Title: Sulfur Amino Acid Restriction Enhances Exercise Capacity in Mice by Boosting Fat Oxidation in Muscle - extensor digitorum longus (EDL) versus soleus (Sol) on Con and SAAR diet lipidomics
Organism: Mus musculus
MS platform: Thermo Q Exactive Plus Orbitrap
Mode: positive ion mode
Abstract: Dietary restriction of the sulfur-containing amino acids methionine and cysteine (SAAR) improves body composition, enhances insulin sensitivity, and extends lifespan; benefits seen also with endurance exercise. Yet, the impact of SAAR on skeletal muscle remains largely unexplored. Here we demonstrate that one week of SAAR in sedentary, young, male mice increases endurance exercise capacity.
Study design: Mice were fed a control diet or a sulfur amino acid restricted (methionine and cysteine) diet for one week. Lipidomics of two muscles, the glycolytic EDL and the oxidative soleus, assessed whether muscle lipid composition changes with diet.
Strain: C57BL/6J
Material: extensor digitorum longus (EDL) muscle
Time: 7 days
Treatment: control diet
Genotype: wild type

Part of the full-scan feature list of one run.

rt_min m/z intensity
12.72 741.662 2.1e5
12.75 698.455 1.7e6
12.75 754.518 6.5e5
12.75 798.543 4.7e5
12.75 726.486 3.2e5
12.75 769.536 2.9e5
12.75 777.497 2.3e5
12.75 866.590 2.0e5
12.77 692.523 1.4e6
12.77 681.428 1.1e6
12.77 433.331 2.6e5
12.77 561.561 2.3e5
12.79 909.546 6.9e5
12.79 671.609 6.1e5
12.79 797.688 5.7e5
12.79 374.305 4.6e5
12.79 760.693 3.9e5
12.79 880.591 2.3e5
12.82 911.565 7.4e5
12.82 651.535 7.2e5
12.82 933.547 4.4e5
12.82 823.561 2.8e5
12.82 742.481 2.5e5
12.82 362.339 2.1e5
12.84 742.538 6.8e5
12.86 887.564 1.7e6
12.86 627.535 1.4e6
12.86 852.554 1.4e6
12.86 760.491 5.2e5
12.86 816.493 3.3e5
12.86 836.590 2.3e5
12.89 850.535 7.6e5
12.89 831.562 4.2e5
12.89 594.582 3.0e5
12.89 766.538 2.7e5
12.89 584.525 2.3e5
12.89 777.847 2.1e5
12.91 776.521 1.3e6
12.91 385.346 4.4e5
12.93 649.402 6.8e5
12.93 445.404 4.0e5
12.93 753.497 3.4e5
12.93 666.428 2.8e5
12.96 794.548 1.9e6
12.96 696.475 1.4e6
12.96 768.533 1.3e6
12.96 782.547 8.5e5
12.96 740.501 7.9e5
12.96 679.449 6.9e5
12.96 812.559 6.1e5
12.96 752.537 3.9e5
12.96 788.543 3.8e5
12.96 791.511 3.4e5
12.96 355.320 2.9e5
12.96 717.426 2.4e5
12.96 777.498 2.3e5
12.96 425.377 2.0e5
12.98 429.372 1.8e6
12.98 419.315 1.6e6
12.98 858.525 1.1e6
12.98 816.553 9.1e5
12.98 369.336 7.0e5
12.98 409.404 4.2e5
12.98 489.394 4.2e5
12.98 517.389 2.1e5
12.98 784.528 2.1e5
12.98 493.389 2.0e5
13.00 418.331 4.6e5
13.00 812.542 4.4e5
13.00 407.352 3.5e5
13.00 931.610 2.6e5
13.00 913.575 2.0e5
13.00 740.520 2.0e5
13.03 676.303 2.9e5
13.03 792.575 2.8e5
13.07 688.491 3.4e5
13.07 803.835 3.0e5
13.10 738.744 1.6e6
13.10 752.760 1.5e6
13.10 764.760 1.4e6
13.10 766.777 6.2e5
13.10 647.643 5.4e5
13.10 782.771 5.4e5
13.10 862.607 4.9e5
13.10 805.285 3.7e5
13.10 644.467 3.2e5
13.10 710.713 2.9e5
13.10 921.669 2.6e5
13.10 610.576 2.5e5
13.10 815.542 2.5e5
13.12 810.505 7.6e5
13.12 723.708 5.2e5
13.14 613.271 1.8e6
13.14 851.590 3.0e5
13.14 907.608 2.2e5
13.14 758.474 2.1e5
13.16 842.508 4.8e5
13.16 837.573 3.8e5
13.16 803.823 3.5e5
13.16 524.540 2.5e5
13.16 808.486 2.5e5
13.16 834.563 2.5e5
13.19 507.513 2.1e5
13.21 384.326 7.4e5
13.21 744.697 6.8e5
13.21 830.733 5.0e5
13.21 411.383 4.5e5
13.21 386.341 3.8e5
13.23 867.585 8.9e5
13.23 723.580 8.1e5
13.23 447.346 8.0e5
13.23 767.676 7.6e5
13.23 781.692 7.2e5
13.23 768.681 6.0e5
13.23 844.749 4.3e5
13.23 383.351 3.7e5
13.23 744.494 2.8e5
13.23 705.939 2.4e5
13.23 685.053 2.1e5
13.23 760.691 2.1e5
13.23 707.142 2.1e5
13.26 630.512 1.0e6
13.26 553.390 1.0e6
13.26 618.512 7.5e5
13.26 604.497 5.7e5
13.26 716.665 4.4e5
13.26 576.465 4.3e5
13.26 632.529 3.1e5
13.26 816.717 2.7e5
13.26 894.599 2.2e5
13.26 707.130 2.0e5
13.30 850.558 2.9e5
13.30 900.551 2.8e5
13.33 679.449 1.1e6
13.33 784.488 1.1e6
13.33 814.535 1.0e6
13.33 766.535 3.9e5
13.33 609.592 3.3e5
13.35 876.550 3.3e5
13.35 790.536 2.9e5
13.35 621.487 2.2e5
13.37 381.336 2.4e5
13.40 738.506 1.5e6
13.40 714.506 1.1e6
13.40 519.513 5.2e5
13.40 868.526 2.9e5
13.40 888.622 2.6e5
13.40 831.334 2.5e5
13.40 829.798 2.4e5
13.42 834.581 8.1e5
13.44 793.053 2.5e5
13.44 829.810 2.4e5
13.47 491.409 7.6e5
13.47 564.429 2.5e5
13.49 608.597 4.8e5
13.49 524.373 4.0e5
13.49 416.388 3.6e5
13.51 538.556 1.8e6
13.51 521.529 1.3e6
13.51 647.422 1.2e6
13.51 790.558 9.9e5
13.51 733.188 6.3e5
13.51 731.915 5.2e5
13.51 743.542 4.5e5
13.51 435.394 2.8e5
13.51 664.490 2.7e5
13.53 489.441 7.5e5
13.53 731.924 6.1e5
13.53 412.318 3.9e5
13.53 733.198 3.5e5
13.53 732.917 2.8e5
13.53 463.425 2.4e5
13.53 368.352 2.0e5
13.56 790.607 4.4e5
13.56 649.402 4.0e5
13.56 849.669 3.5e5
13.56 448.350 2.3e5
13.56 858.503 2.1e5
13.58 750.506 8.8e5
13.58 445.367 5.4e5
13.58 733.181 3.5e5
13.58 902.566 3.3e5
13.58 841.553 3.0e5
13.60 770.510 7.2e5
13.60 816.552 4.2e5
13.60 720.498 3.3e5
13.60 739.573 3.1e5
13.63 654.258 9.2e5
13.63 699.640 7.6e5
13.63 642.318 2.8e5
13.63 776.715 2.7e5
13.63 423.361 2.7e5
13.63 360.323 2.6e5
13.63 478.389 2.3e5
13.63 774.734 2.3e5
13.63 663.453 2.2e5
13.63 756.696 2.1e5
13.65 822.600 1.2e6
13.65 649.303 7.4e5
13.65 423.419 2.7e5
